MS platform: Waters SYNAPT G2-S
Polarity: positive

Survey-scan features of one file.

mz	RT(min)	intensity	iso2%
239.087	6.07	9.9e2	-
427.219	6.15	6.7e3	-
748.371	6.15	3.7e3	-
714.867	6.15	3.4e3	-
748.239	6.15	2.3e3	-
824.070	6.15	1.8e3	-
848.503	6.27	7.3e3	-
848.963	6.27	7.2e3	-
849.781	6.27	5.8e3	-
813.792	6.27	5.5e3	-
849.736	6.27	5.2e3	-
848.640	6.27	4.7e3	-
812.309	6.27	4.3e3	-
849.537	6.27	4.0e3	-
848.731	6.27	3.6e3	-
814.397	6.27	3.6e3	-
848.422	6.27	3.0e3	-
848.793	6.27	2.6e3	-
810.742	6.27	2.6e3	-
847.501	6.27	2.5e3	-
778.583	6.27	1.6e3	-
849.825	6.35	4.5e3	-
849.456	6.35	2.3e3	-
847.682	6.35	2.1e3	-
848.908	6.35	2.0e3	-
185.114	6.49	1.3e3	-
140.993	6.49	1.2e3	-
315.175	6.55	3.7e3	-
183.988	6.55	2.7e3	-
164.040	6.69	1.0e3	-
215.125	6.69	1.0e3	-
755.362	6.75	1.1e3	-
849.421	6.83	1.2e3	-
108.961	6.83	9.2e2	-
787.672	6.97	1.1e3	-
815.683	6.97	1.0e3	-
213.145	7.03	9.5e3	-
156.890	7.03	1.5e3	-
279.092	7.11	1.8e3	-
778.416	7.11	1.1e3	-
812.661	7.11	9.7e2	-
261.109	7.17	2.0e4	-
788.660	7.17	1.0e3	-
197.916	7.17	1.0e3	-
194.117	7.23	1.2e3	-
715.027	7.23	1.1e3	-
261.146	7.31	9.4e2	-
259.093	7.37	3.6e3	-
213.888	7.37	1.4e3	-
787.655	7.37	1.3e3	-
250.177	7.45	1.0e4	-
289.176	7.45	7.6e3	-
271.187	7.59	6.9e3	-
240.231	7.59	3.2e3	-
165.047	7.65	1.8e3	-
291.155	7.65	1.3e3	-
575.191	7.65	1.1e3	-
173.080	7.71	1.1e4	-
350.252	7.79	1.8e3	-
140.996	7.79	1.1e3	-
323.182	7.79	1.0e3	-
133.064	7.85	1.1e4	-
105.070	7.85	1.5e3	-
241.883	7.93	1.8e3	-
443.201	7.93	1.2e3	-
261.130	7.93	1.1e3	-
279.123	7.99	1.9e4	-
413.307	7.99	2.6e3	-
143.980	7.99	1.6e3	-
339.156	7.99	1.1e3	-
122.964	7.99	9.2e2	-
415.209	8.07	3.4e5	-
119.086	8.07	1.4e5	-
118.065	8.07	2.4e3	-
811.652	8.07	1.0e3	-
165.048	8.13	5.0e3	-
475.259	8.13	1.3e3	-
142.990	8.13	9.2e2	-
241.176	8.19	3.1e3	-
788.665	8.19	2.5e3	-
112.967	8.19	1.2e3	-
575.193	8.19	9.9e2	-
332.330	8.27	6.7e4	-
426.319	8.27	9.2e3	-
117.959	8.27	5.0e3	-
337.234	8.27	2.6e3	-
245.151	8.27	2.5e3	-
186.185	8.27	1.9e3	-
143.981	8.27	1.8e3	-
436.342	8.27	1.3e3	-
307.187	8.33	2.4e3	-
643.281	8.33	2.2e3	-
259.166	8.33	1.5e3	-
385.291	8.33	1.2e3	-
119.957	8.33	1.0e3	-
359.239	8.41	1.1e5	-
142.985	8.41	1.4e3	-
360.360	8.47	1.9e4	-
100.957	8.47	1.5e4	-
215.889	8.47	5.1e3	-
